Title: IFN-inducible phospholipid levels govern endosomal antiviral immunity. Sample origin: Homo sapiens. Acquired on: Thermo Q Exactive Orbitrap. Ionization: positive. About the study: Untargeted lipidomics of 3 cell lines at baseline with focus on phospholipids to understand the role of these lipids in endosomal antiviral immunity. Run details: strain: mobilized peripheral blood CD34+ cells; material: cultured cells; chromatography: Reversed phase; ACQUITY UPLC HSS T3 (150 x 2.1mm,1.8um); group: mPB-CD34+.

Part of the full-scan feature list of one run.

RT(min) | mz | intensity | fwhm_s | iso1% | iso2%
7.83 | 229.1801 | 9.7e3 | 7 | - | -
7.83 | 227.1642 | 9.2e3 | 10 | - | -
7.83 | 151.1232 | 8.5e3 | 8 | - | -
7.83 | 172.1697 | 7.7e3 | 9 | - | -
7.85 | 399.3260 | 6.8e4 | 7 | 26 | -
7.85 | 628.1948 | 3.9e4 | 4 | 63 | -
7.85 | 417.3364 | 2.4e4 | 7 | - | -
7.85 | 439.3185 | 2.2e4 | 5 | - | -
7.85 | 334.3104 | 2.0e4 | 9 | - | -
7.86 | 669.2212 | 4.4e4 | 4 | 65 | 44
7.86 | 216.1790 | 1.4e4 | 243 | - | -
7.86 | 476.3064 | 9.5e3 | 23 | - | -
7.86 | 155.1006 | 8.9e3 | 45 | - | -
7.88 | 328.3212 | 2.4e4 | 4 | - | -
7.88 | 207.1381 | 6.9e3 | 7 | - | -
7.89 | 904.6925 | 3.0e4 | 5 | 51 | -
7.89 | 141.0915 | 1.1e4 | 8 | - | -
7.89 | 789.6172 | 9.1e3 | 11 | - | -
7.89 | 218.1906 | 7.5e3 | 7 | - | -
7.89 | 164.1436 | 7.2e3 | 9 | - | -
7.89 | 263.2373 | 7.1e3 | 4 | - | -
7.91 | 388.3937 | 1.5e4 | 11 | - | -
7.92 | 480.4259 | 1.5e4 | 4 | - | -
7.92 | 759.5719 | 1.2e4 | 20 | - | -
7.92 | 782.5666 | 8.8e3 | 14 | - | -
7.92 | 173.1174 | 6.8e3 | 7 | - | -
7.94 | 169.1774 | 1.0e4 | 6 | - | -
7.94 | 283.2266 | 6.6e3 | 7 | - | -
7.94 | 762.5912 | 6.4e3 | 7 | - | -
7.95 | 860.6667 | 3.3e4 | 4 | 46 | -
7.95 | 644.9324 | 9.6e3 | 46 | - | -
7.95 | 155.1337 | 7.0e3 | 9 | - | -
7.95 | 253.1799 | 6.2e3 | 5 | - | -
7.97 | 132.1221 | 1.0e4 | 31 | - | -
7.97 | 168.1133 | 8.2e3 | 18 | - | -
7.98 | 496.9003 | 1.4e4 | 212 | - | -
7.98 | 188.1435 | 1.0e4 | 18 | - | -
7.98 | 179.1755 | 8.4e3 | 16 | - | -
7.98 | 237.1375 | 7.5e3 | 7 | - | -
8.00 | 458.3025 | 2.2e4 | 4 | - | -
